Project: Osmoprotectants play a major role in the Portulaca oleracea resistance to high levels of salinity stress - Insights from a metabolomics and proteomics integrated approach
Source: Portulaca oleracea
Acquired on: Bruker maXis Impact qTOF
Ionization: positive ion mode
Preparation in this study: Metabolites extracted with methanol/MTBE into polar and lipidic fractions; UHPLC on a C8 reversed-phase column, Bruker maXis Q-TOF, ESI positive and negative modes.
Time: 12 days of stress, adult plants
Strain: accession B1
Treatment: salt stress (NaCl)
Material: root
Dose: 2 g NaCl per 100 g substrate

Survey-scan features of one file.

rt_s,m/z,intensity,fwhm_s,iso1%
472,523.864,1.1e3,76,-
472,495.831,1.0e3,13,-
472,336.930,8.4e2,3,-
472,457.258,1.4e3,4,-
473,719.855,1.0e3,11,-
473,1012.726,8.2e2,7,-
473,341.307,7.2e2,8,-
473,406.329,8.0e2,15,-
474,354.283,8.9e2,5,-
475,438.377,7.5e2,4,-
476,362.865,7.8e2,3,-
476,739.202,7.3e2,9,-
476,1129.306,8.0e2,6,-
477,430.912,1.1e3,14,-
477,359.315,7.4e2,2,-
477,971.704,7.4e2,3,-
477,896.642,1.2e3,17,-
477,438.381,1.2e3,17,-
477,1013.226,8.6e2,11,-
478,810.080,7.9e2,10,-
478,778.567,9.3e2,5,-
478,699.547,9.2e2,11,-
479,513.840,8.4e2,7,-
479,315.157,8.0e2,4,-
479,360.323,7.4e2,7,-
479,933.010,8.2e2,10,-
479,984.205,7.8e2,4,-
480,345.136,1.2e3,16,-
480,353.266,9.2e2,7,-
480,874.968,9.1e2,2,-
480,752.040,7.7e2,5,-
480,431.242,9.2e2,4,-
480,664.465,8.7e2,9,-
480,855.285,8.4e2,6,-
480,838.598,8.2e2,11,-
481,894.315,9.2e2,18,-
481,300.930,8.0e2,2,-
481,661.814,7.9e2,11,-
481,797.246,7.4e2,11,153
481,955.186,7.2e2,6,-
481,700.842,9.7e2,22,-
481,468.389,8.4e2,6,-
482,758.221,8.5e2,73,111
482,433.332,7.9e2,8,-
482,684.202,7.9e2,4,-
482,397.272,7.4e2,3,-
483,719.856,9.3e2,11,-
483,739.203,9.0e2,12,-
483,777.899,8.8e2,11,-
483,839.102,1.1e3,10,-
484,751.536,1.3e3,17,-
484,367.113,9.1e2,4,-
484,344.228,1.2e3,19,-
485,926.163,8.4e2,11,-
486,739.537,1.2e3,31,-
486,1099.784,8.1e2,5,-
486,752.037,7.8e2,2,-
486,446.887,7.6e2,3,-
486,758.884,7.4e2,6,-
486,763.603,7.2e2,8,-
487,482.405,1.1e3,113,-
487,955.689,9.4e2,3,-
487,897.140,8.9e2,12,-
488,290.183,1.0e3,6,-
488,397.271,9.0e2,5,-
488,983.703,8.6e2,12,95
488,299.872,7.6e2,2,-
489,372.319,1.4e3,6,-
489,378.900,1.0e3,36,-
489,778.232,1.0e3,20,-
489,894.650,9.3e2,6,-
491,1048.803,9.9e2,17,-
491,797.579,8.8e2,22,-
491,550.629,8.3e2,5,-
491,526.432,8.0e2,4,-
491,693.493,7.7e2,6,-
491,833.240,9.3e2,10,-
491,788.581,7.7e2,6,-
492,598.429,1.2e3,5,-
492,868.122,1.1e3,40,-
492,817.258,8.4e2,4,-
493,468.389,9.2e2,6,-
493,954.685,9.2e2,11,-
493,875.303,8.4e2,6,-
493,597.428,1.3e3,17,-
493,609.427,1.3e3,14,-
494,354.284,9.6e2,40,-
494,780.557,9.5e2,43,-
494,549.407,7.7e2,14,-
494,1100.288,7.6e2,4,-
494,612.446,9.5e2,14,-
494,315.155,8.0e2,6,-
494,955.183,7.1e2,9,-
495,789.593,1.3e3,11,65
495,1012.722,7.3e2,6,-
495,720.189,9.0e2,6,-
496,894.649,8.6e2,6,-
496,700.509,8.5e2,5,-
496,797.914,8.1e2,9,-
496,461.362,9.4e2,8,-
